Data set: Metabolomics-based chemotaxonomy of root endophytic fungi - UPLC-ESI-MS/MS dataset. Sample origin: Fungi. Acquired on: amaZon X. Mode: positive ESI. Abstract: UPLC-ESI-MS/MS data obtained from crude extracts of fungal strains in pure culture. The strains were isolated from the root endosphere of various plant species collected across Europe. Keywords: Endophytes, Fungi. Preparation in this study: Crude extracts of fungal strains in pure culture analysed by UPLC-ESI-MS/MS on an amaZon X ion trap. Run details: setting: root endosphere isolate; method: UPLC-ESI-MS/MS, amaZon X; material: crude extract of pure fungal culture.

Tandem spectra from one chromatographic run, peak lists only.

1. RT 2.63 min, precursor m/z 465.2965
448.002 100, 446.927 91, 446.021 81, 447.111 68, 428.934 46, 405.777 45, 448.977 42, 431.041 38, 415.120 34, 448.335 34,
188.064 32, 390.834 29, 421.060 27, 430.048 27

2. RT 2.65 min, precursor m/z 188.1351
171.076 100, 158.147 60, 163.887 47, 142.146 37, 186.081 20, 127.082 14, 170.114 13, 168.896 12, 159.955 5

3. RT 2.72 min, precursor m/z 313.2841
253.103 100, 176.843 55, 177.008 51, 269.321 50, 295.180 49, 291.866 48, 123.167 47, 242.091 39, 284.155 38, 295.992 36,
294.947 35, 296.333 33, 256.966 33, 303.179 32

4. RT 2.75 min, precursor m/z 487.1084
468.186 100, 468.969 69, 469.240 68, 327.112 62, 404.014 54, 451.866 47, 427.060 47, 426.045 46, 440.856 43, 414.208 42,
470.281 42, 471.011 40, 334.969 35, 469.997 34

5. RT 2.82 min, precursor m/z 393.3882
268.081 100, 335.189 88, 269.147 79, 305.024 68, 267.123 65, 376.267 60, 323.223 54, 192.934 52, 366.023 42, 352.181 40,
374.012 39, 238.003 35, 268.235 35, 336.176 34

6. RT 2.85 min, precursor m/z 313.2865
177.045 100, 187.995 74, 295.181 69, 145.076 45, 175.073 25, 253.172 25, 143.146 17, 284.005 15, 271.077 14, 296.091 14,
123.024 13, 109.150 12, 243.075 11, 216.990 11

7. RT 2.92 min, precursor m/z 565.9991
549.000 100, 528.967 80, 547.045 79, 520.889 71, 522.490 66, 506.074 53, 336.147 51, 516.898 49, 529.973 49, 487.016 45,
494.145 44, 554.991 42, 407.054 40, 521.122 40

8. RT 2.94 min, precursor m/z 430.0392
411.107 100, 412.063 98, 410.062 68, 414.018 48, 334.091 46, 310.124 41, 413.010 33, 400.110 25, 338.072 24, 371.145 20,
382.938 19, 404.269 19, 325.050 18, 393.139 18

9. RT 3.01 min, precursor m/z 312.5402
177.010 100, 145.008 72, 188.024 72, 178.025 12, 295.011 9, 117.012 7, 189.002 6, 145.940 6, 176.028 5, 269.089 5,
204.928 4, 294.059 4, 293.165 4, 292.928 3

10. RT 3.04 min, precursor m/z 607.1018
588.075 100, 571.010 72, 569.968 70, 310.104 62, 586.927 51, 564.963 49, 420.081 48, 577.008 40, 309.775 37, 578.041 33,
514.081 33, 588.856 33, 533.928 31, 334.209 31

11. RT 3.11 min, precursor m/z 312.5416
177.051 100, 145.081 90, 187.978 53, 267.090 17, 219.084 14, 211.053 14, 305.900 13, 178.065 11, 175.026 10, 294.088 10,
198.959 9, 188.226 9, 162.156 8, 146.049 8

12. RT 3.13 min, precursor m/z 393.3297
268.136 100, 375.201 62, 376.020 47, 374.125 46, 335.096 40, 269.089 28, 376.236 26, 267.076 22, 345.897 21, 363.043 20,
379.174 17, 374.389 17, 368.788 16, 361.955 16
